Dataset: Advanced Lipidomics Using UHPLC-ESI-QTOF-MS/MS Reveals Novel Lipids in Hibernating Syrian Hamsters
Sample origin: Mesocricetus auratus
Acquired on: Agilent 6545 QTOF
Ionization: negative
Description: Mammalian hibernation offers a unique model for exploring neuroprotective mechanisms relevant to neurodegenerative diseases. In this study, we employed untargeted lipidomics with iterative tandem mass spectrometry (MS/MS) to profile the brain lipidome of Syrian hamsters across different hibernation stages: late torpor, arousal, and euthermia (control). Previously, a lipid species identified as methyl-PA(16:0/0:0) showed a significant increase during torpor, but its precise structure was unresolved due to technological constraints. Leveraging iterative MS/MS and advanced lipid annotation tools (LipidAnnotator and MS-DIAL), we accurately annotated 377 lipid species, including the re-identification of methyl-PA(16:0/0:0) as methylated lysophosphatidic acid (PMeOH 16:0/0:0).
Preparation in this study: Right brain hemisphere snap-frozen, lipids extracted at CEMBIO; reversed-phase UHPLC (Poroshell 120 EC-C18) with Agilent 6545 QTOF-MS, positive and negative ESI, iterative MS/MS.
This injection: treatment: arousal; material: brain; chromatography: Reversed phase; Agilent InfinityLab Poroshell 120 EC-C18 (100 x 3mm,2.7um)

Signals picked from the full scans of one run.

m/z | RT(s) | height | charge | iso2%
900.594 | 563 | 7.0e4 | 1 | 13
1578.167 | 564 | 6.9e3 | 1 | 56
579.393 | 564 | 6.5e3 | 1 | -
983.600 | 565 | 1.0e4 | 1 | -
766.538 | 566 | 1.3e4 | 1 | 15
982.597 | 567 | 1.9e4 | - | -
1064.599 | 568 | 6.5e3 | 1 | -
724.527 | 569 | 7.8e3 | 1 | 14
790.539 | 576 | 1.6e5 | 1 | -
878.603 | 577 | 4.9e4 | 1 | 18
872.542 | 577 | 2.5e4 | 1 | -
954.544 | 577 | 8.2e3 | 1 | -
792.548 | 578 | 1.9e4 | - | -
904.619 | 579 | 8.3e4 | 1 | 16
844.606 | 581 | 2.7e4 | 1 | 16
926.608 | 581 | 6.8e3 | 1 | 19
716.523 | 583 | 1.7e4 | 1 | 12
868.607 | 587 | 4.0e4 | 1 | 16
950.609 | 589 | 9.4e3 | - | -
742.539 | 600 | 6.9e4 | 1 | 11
824.543 | 600 | 1.4e4 | 1 | 15
610.541 | 605 | 1.6e4 | 1 | 10
930.544 | 605 | 1.2e4 | 1 | -
766.539 | 606 | 1.8e5 | 1 | 11
862.607 | 606 | 2.4e4 | 1 | 20
848.542 | 607 | 3.1e4 | 1 | 15
888.624 | 608 | 1.6e5 | 1 | 17
891.629 | 609 | 7.0e3 | - | -
788.624 | 612 | 1.0e4 | 1 | 15
750.543 | 612 | 7.7e3 | 1 | -
940.000 | 624 | 2.5e4 | - | -
880.618 | 629 | 5.5e4 | 1 | -
789.572 | 630 | 6.4e3 | 1 | 15
882.623 | 630 | 8.5e3 | - | -
906.633 | 632 | 1.5e4 | 1 | 20
750.544 | 643 | 3.1e4 | 1 | 14
118.924 | 648 | 1.6e4 | - | -
857.549 | 650 | 6.9e3 | - | -
774.544 | 651 | 7.7e4 | 1 | -
856.546 | 651 | 1.3e4 | - | -
892.619 | 652 | 1.4e4 | 1 | 25
119.036 | 656 | 1.3e4 | - | -
699.520 | 660 | 2.0e4 | - | -
864.623 | 661 | 1.6e4 | 1 | 19
776.560 | 663 | 8.3e4 | 1 | 11
858.562 | 663 | 1.4e4 | 1 | -
890.639 | 663 | 4.6e4 | 1 | -
804.611 | 663 | 1.1e4 | - | -
700.527 | 664 | 3.4e4 | 1 | 8
852.617 | 669 | 6.5e3 | 1 | 15
816.617 | 669 | 6.4e3 | 1 | -
770.616 | 670 | 2.0e5 | 1 | 11
830.635 | 670 | 4.2e4 | 1 | 16
884.607 | 670 | 1.9e4 | 1 | -
836.623 | 670 | 1.4e4 | 1 | 12
912.638 | 670 | 1.4e4 | 1 | 17
930.597 | 670 | 8.6e3 | 1 | 25
806.592 | 671 | 6.9e4 | 1 | 40
856.639 | 671 | 3.0e4 | - | -
833.611 | 671 | 1.0e5 | 1 | 15
792.554 | 671 | 8.7e3 | 1 | -
857.643 | 673 | 1.3e4 | - | -
859.626 | 674 | 5.3e4 | 1 | 15
882.646 | 674 | 1.5e4 | 1 | -
910.623 | 674 | 8.6e3 | 1 | -
862.638 | 674 | 7.3e3 | 1 | -
796.630 | 674 | 1.0e5 | 1 | 13
832.607 | 674 | 4.1e4 | - | -
725.535 | 674 | 3.2e4 | - | -
972.552 | 674 | 7.1e3 | 1 | -
890.549 | 675 | 1.8e4 | 1 | -
902.639 | 675 | 6.9e3 | 1 | 23
726.545 | 675 | 3.5e5 | 1 | 9
808.547 | 675 | 5.4e4 | 1 | 13
876.623 | 675 | 8.9e3 | 1 | 52
750.545 | 677 | 1.8e5 | 1 | 11
832.547 | 677 | 3.1e4 | 1 | 22
842.726 | 678 | 7.3e3 | 1 | 19
1130.078 | 678 | 7.1e3 | 1 | 28
856.742 | 678 | 6.6e3 | 1 | 21
624.559 | 678 | 3.8e6 | 1 | 10
564.536 | 678 | 2.1e5 | 1 | 7
649.555 | 678 | 1.1e4 | - | -
914.550 | 678 | 1.1e4 | 1 | -
696.486 | 678 | 7.9e3 | 1 | 20
627.534 | 679 | 3.5e5 | 1 | 8
848.807 | 679 | 1.7e4 | 1 | 17
820.776 | 679 | 1.2e4 | 1 | 19
724.518 | 679 | 9.4e3 | - | -
610.540 | 679 | 6.2e3 | 1 | 14
600.513 | 679 | 2.1e5 | 1 | 34
678.529 | 679 | 1.4e5 | 1 | 8
650.552 | 679 | 5.6e4 | 1 | 8
644.461 | 680 | 6.3e3 | 1 | 98
127.054 | 681 | 7.3e3 | - | -
675.520 | 682 | 9.9e4 | 1 | 10
817.644 | 682 | 3.8e4 | 1 | 13
899.646 | 682 | 9.3e3 | 1 | 17
776.559 | 683 | 1.4e4 | 1 | -
820.607 | 684 | 1.2e5 | 1 | -
902.610 | 684 | 3.1e4 | 1 | 15
984.612 | 684 | 1.3e4 | 1 | 17
894.634 | 685 | 1.6e4 | 1 | 69
797.633 | 686 | 1.2e4 | 1 | 6
822.644 | 687 | 4.6e4 | 1 | 13
882.667 | 687 | 1.0e4 | 1 | 18
858.622 | 687 | 9.5e3 | 1 | 55
814.641 | 688 | 5.4e4 | 1 | 13
790.596 | 688 | 1.3e4 | 1 | 40
834.562 | 688 | 6.3e3 | 1 | 17
817.618 | 689 | 1.3e4 | 1 | 16
754.619 | 689 | 1.3e4 | 1 | 13
701.536 | 689 | 2.0e5 | 1 | 10
906.635 | 690 | 1.1e5 | 1 | 17
752.560 | 690 | 3.9e4 | 1 | 11
988.636 | 690 | 7.9e3 | 1 | 21
840.655 | 691 | 1.8e4 | 1 | 16
653.546 | 691 | 1.3e4 | 1 | 10
704.544 | 691 | 1.0e4 | 1 | 10
876.572 | 691 | 8.9e3 | 1 | 21
626.527 | 691 | 7.5e3 | - | -
718.538 | 691 | 7.2e3 | 1 | 14
846.624 | 691 | 3.2e5 | 1 | 12
650.573 | 691 | 1.6e5 | 1 | 9
928.626 | 691 | 7.7e4 | 1 | 14
794.570 | 691 | 6.4e4 | 1 | 13
590.551 | 691 | 6.9e3 | 1 | -
1010.628 | 692 | 2.6e4 | 1 | 17
651.520 | 692 | 1.5e4 | 1 | -
1092.630 | 692 | 9.6e3 | 1 | 20
529.461 | 692 | 3.7e4 | 1 | 7
872.638 | 694 | 2.6e4 | - | -
465.306 | 694 | 2.0e4 | 1 | -
954.639 | 694 | 8.1e3 | 1 | 18
676.586 | 694 | 7.9e3 | 1 | 11
772.631 | 694 | 2.0e5 | 1 | 11
832.651 | 694 | 5.2e4 | 1 | -
914.654 | 694 | 1.7e4 | 1 | -
808.607 | 695 | 5.3e4 | 1 | 37
423.420 | 695 | 2.3e4 | 1 | 5
851.592 | 695 | 1.3e4 | - | -
886.623 | 695 | 1.2e4 | 1 | 17
744.554 | 695 | 6.2e4 | 1 | 10
835.626 | 695 | 5.1e4 | 1 | 15
459.326 | 695 | 1.2e4 | - | -
798.646 | 696 | 5.2e4 | 1 | 12
858.664 | 696 | 1.6e4 | 1 | 16
826.557 | 696 | 1.2e4 | 1 | 14
916.656 | 696 | 9.8e3 | 1 | 18
890.640 | 696 | 3.0e5 | 1 | 15
834.624 | 696 | 1.8e4 | - | -
861.641 | 696 | 1.7e4 | 1 | 16
677.535 | 696 | 1.3e4 | 1 | 14
842.592 | 696 | 1.0e4 | 1 | -
972.641 | 696 | 7.5e3 | 1 | -
281.248 | 697 | 1.5e4 | 1 | -
626.572 | 697 | 1.0e5 | 1 | 8
770.570 | 697 | 5.2e4 | 1 | -
223.027 | 697 | 2.5e4 | 1 | 12
866.671 | 697 | 2.4e4 | 1 | 17
239.059 | 697 | 1.4e4 | - | -
629.547 | 697 | 1.4e4 | 1 | 11
776.559 | 697 | 1.3e4 | 1 | -
869.648 | 697 | 1.1e4 | - | -
852.574 | 697 | 1.1e4 | 1 | 20
842.625 | 697 | 9.9e3 | 1 | -
313.077 | 697 | 8.4e3 | 1 | -
680.544 | 697 | 6.8e3 | - | -
806.650 | 697 | 6.5e3 | 1 | -
784.630 | 698 | 7.1e4 | 1 | 12
844.649 | 698 | 1.7e4 | 1 | -
820.607 | 698 | 2.3e4 | 1 | 39
926.653 | 698 | 7.2e3 | 1 | -
810.646 | 699 | 1.1e5 | 1 | 12
873.642 | 699 | 3.8e4 | 1 | 13
848.626 | 699 | 2.7e4 | 1 | 11
870.664 | 699 | 2.6e4 | 1 | -
740.559 | 699 | 1.0e4 | 1 | 14
952.670 | 699 | 9.5e3 | 1 | 22
924.639 | 699 | 7.8e3 | 1 | -
283.263 | 699 | 2.6e5 | 1 | -
908.650 | 700 | 1.3e5 | 1 | 16
801.609 | 700 | 1.8e4 | 1 | 16
990.652 | 700 | 7.8e3 | 1 | 25
255.232 | 701 | 1.4e5 | - | -
816.657 | 702 | 8.6e4 | 1 | 12
623.573 | 702 | 3.4e4 | 1 | 10
819.636 | 702 | 3.3e4 | 1 | 15
792.612 | 702 | 2.9e4 | 1 | 37
824.661 | 702 | 1.4e4 | 1 | -
870.629 | 702 | 9.5e3 | 1 | -
638.572 | 702 | 7.4e4 | 1 | 9
756.635 | 702 | 1.8e4 | 1 | 14
641.547 | 702 | 1.8e4 | 1 | 12
898.658 | 702 | 9.0e3 | 1 | 19
614.528 | 702 | 8.9e3 | 1 | 32
692.546 | 702 | 7.1e3 | 1 | -
842.670 | 703 | 1.7e4 | 1 | 15
112.985 | 703 | 1.2e4 | - | -
920.649 | 703 | 8.7e3 | 1 | -
